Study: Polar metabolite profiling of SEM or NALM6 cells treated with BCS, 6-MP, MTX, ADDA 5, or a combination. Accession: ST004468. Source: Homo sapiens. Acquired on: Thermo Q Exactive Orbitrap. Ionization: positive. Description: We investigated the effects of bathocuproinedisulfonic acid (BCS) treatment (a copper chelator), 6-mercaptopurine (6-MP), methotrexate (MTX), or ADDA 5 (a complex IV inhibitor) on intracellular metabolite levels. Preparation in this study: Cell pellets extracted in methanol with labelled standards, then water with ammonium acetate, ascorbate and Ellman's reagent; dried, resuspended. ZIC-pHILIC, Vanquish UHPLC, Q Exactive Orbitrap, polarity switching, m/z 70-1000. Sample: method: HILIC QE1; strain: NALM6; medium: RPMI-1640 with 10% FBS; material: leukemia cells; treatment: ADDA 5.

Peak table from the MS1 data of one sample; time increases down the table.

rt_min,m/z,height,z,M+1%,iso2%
5.23,365.026,7.2e4,-,-,-
5.23,471.269,6.8e4,-,-,-
5.23,314.086,6.8e4,-,-,-
5.23,420.318,6.7e4,-,-,-
5.26,131.034,2.3e5,-,-,-
5.26,234.076,1.9e5,-,-,-
5.26,450.933,1.3e5,-,-,-
5.26,357.021,1.2e5,-,-,-
5.26,456.917,1.2e5,-,-,-
5.26,246.097,1.2e5,-,-,-
5.26,260.185,9.3e4,-,-,-
5.28,237.196,4.7e5,1,17,-
5.28,190.107,7.2e4,-,-,-
5.28,147.087,6.9e4,-,-,-
5.31,681.482,6.2e4,-,-,-
5.34,438.124,1.3e5,-,-,-
5.34,396.162,6.2e4,-,-,-
5.37,341.047,5.7e5,-,-,-
5.37,176.091,2.4e5,-,-,-
5.37,143.081,2.1e5,-,-,-
5.37,119.081,1.0e5,-,-,-
5.37,168.076,6.6e4,-,-,-
5.45,333.092,9.6e4,-,-,-
5.45,409.077,9.1e4,-,-,-
5.45,272.075,8.9e4,-,-,-
5.45,377.118,8.1e4,-,-,-
5.47,222.097,5.8e5,1,12,-
5.47,410.073,4.3e5,-,-,-
5.47,262.091,4.0e5,-,-,-
5.47,428.084,3.9e5,-,-,-
5.47,189.087,3.2e5,-,-,-
5.47,212.055,3.0e5,-,-,-
5.47,217.045,2.6e5,-,-,-
5.47,215.066,2.6e5,-,-,-
5.47,72.044,2.0e5,-,-,-
5.47,276.071,2.0e5,-,-,-
5.47,256.056,1.9e5,-,-,-
5.47,331.113,1.8e5,-,-,-
5.47,245.077,1.8e5,-,-,-
5.47,230.065,1.8e5,-,-,-
